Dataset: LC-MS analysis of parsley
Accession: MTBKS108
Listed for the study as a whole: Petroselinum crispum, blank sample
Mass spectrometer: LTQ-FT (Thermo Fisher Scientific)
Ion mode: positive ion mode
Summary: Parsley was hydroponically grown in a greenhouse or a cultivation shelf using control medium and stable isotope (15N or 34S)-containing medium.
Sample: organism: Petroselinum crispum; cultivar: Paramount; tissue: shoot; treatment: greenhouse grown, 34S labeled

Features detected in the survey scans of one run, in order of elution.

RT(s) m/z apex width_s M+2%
3987 318.300 8.9e4 14 -
4022 930.478 2.3e4 16 16
4024 957.442 2.7e4 19 16
4026 769.400 3.4e4 47 11
4028 822.448 4.8e4 49 10
4047 856.453 2.2e4 17 13
4057 183.086 2.1e4 97 -
4062 843.447 3.1e4 17 13
4077 1210.150 2.3e4 105 -
4079 1210.400 2.6e4 95 -
4081 666.391 2.3e4 18 -
4083 490.286 7.3e4 21 5
4083 622.365 3.7e4 16 6
4086 446.260 7.3e4 19 6
4086 534.312 3.7e4 16 6
4086 578.339 3.1e4 19 9
4095 183.086 2.1e4 70 -
4098 402.234 2.8e4 21 -
4127 1002.785 2.6e4 23 -
4130 583.255 3.0e4 18 -
4130 1002.533 2.1e4 23 -
4148 668.385 2.1e4 15 -
4157 956.495 4.2e4 16 17
4191 632.364 5.1e4 51 7
4191 597.327 3.0e4 51 -
4195 579.316 3.0e4 53 -
4214 1092.316 5.7e4 24 -
4214 1092.818 3.6e4 19 -
4216 550.258 9.5e4 17 3
4216 1092.066 4.8e4 24 -
4224 228.196 6.3e4 33 -
4224 183.086 2.2e4 109 -
4231 956.495 3.6e4 16 16
4231 954.499 2.3e4 14 -
4238 650.327 2.0e4 16 -
4249 183.086 2.1e4 86 -
4276 583.255 6.2e4 17 6
4298 218.053 2.2e4 8 -
4316 659.363 7.4e4 18 6
4316 515.321 2.7e4 16 -
4316 699.356 2.3e4 18 -
4318 497.311 4.5e4 18 -
4318 353.268 4.2e4 18 -
4318 694.379 2.2e4 18 -
4366 811.308 9.8e4 21 10
4366 183.086 2.1e4 43 -
4368 432.238 2.9e4 26 -
4368 418.222 2.3e4 30 -
4370 425.136 4.2e4 30 8
4372 209.081 2.8e4 21 -
4374 783.566 2.5e4 262 -
4379 266.233 5.6e4 39 -
4381 249.206 4.6e4 31 -
4391 325.237 1.1e5 18 -
4391 990.600 4.2e4 14 22
4393 525.246 4.2e4 22 -
4393 615.404 4.0e4 24 12
4393 995.555 2.5e4 18 23
4397 509.272 5.3e4 20 -
4397 249.206 2.9e4 24 -
4399 694.400 3.1e4 20 -
4401 253.079 4.0e4 8 -
4401 581.594 3.5e4 8 -
4401 526.194 2.7e4 10 -
4401 649.999 2.3e4 15 -
4401 480.441 2.2e4 14 -
4403 526.212 3.9e4 29 -
4403 183.086 2.1e4 52 -
4404 253.080 5.3e4 23 -
4404 526.241 3.0e4 17 -
4404 552.538 2.4e4 23 -
4404 581.635 2.4e4 8 -
4406 581.624 4.4e4 10 -
4406 526.232 4.2e4 12 -
4406 650.048 3.9e4 8 -
4406 613.935 3.4e4 14 -
4406 736.718 2.9e4 8 -
4408 480.457 4.1e4 29 -
4408 1381.255 3.3e4 27 -
4408 776.216 3.0e4 12 -
4408 736.696 2.9e4 31 -
4408 812.484 2.8e4 19 -
4408 442.022 2.5e4 27 -
4408 409.280 2.2e4 29 -
4410 650.029 4.4e4 29 -
4410 690.657 3.1e4 18 -
4410 650.177 2.2e4 15 -
4412 581.593 4.8e4 20 -
4412 526.205 4.4e4 19 -
4412 650.018 4.0e4 21 -
4412 613.904 3.3e4 23 -
4412 690.647 3.1e4 31 -
4412 736.683 3.0e4 11 -
4412 552.515 2.8e4 10 -
4412 442.014 2.2e4 19 -
4414 1105.018 2.8e4 29 -
4414 581.616 2.7e4 44 -
4414 552.522 2.0e4 31 -
4414 850.030 2.0e4 33 -
4416 581.602 4.4e4 31 -
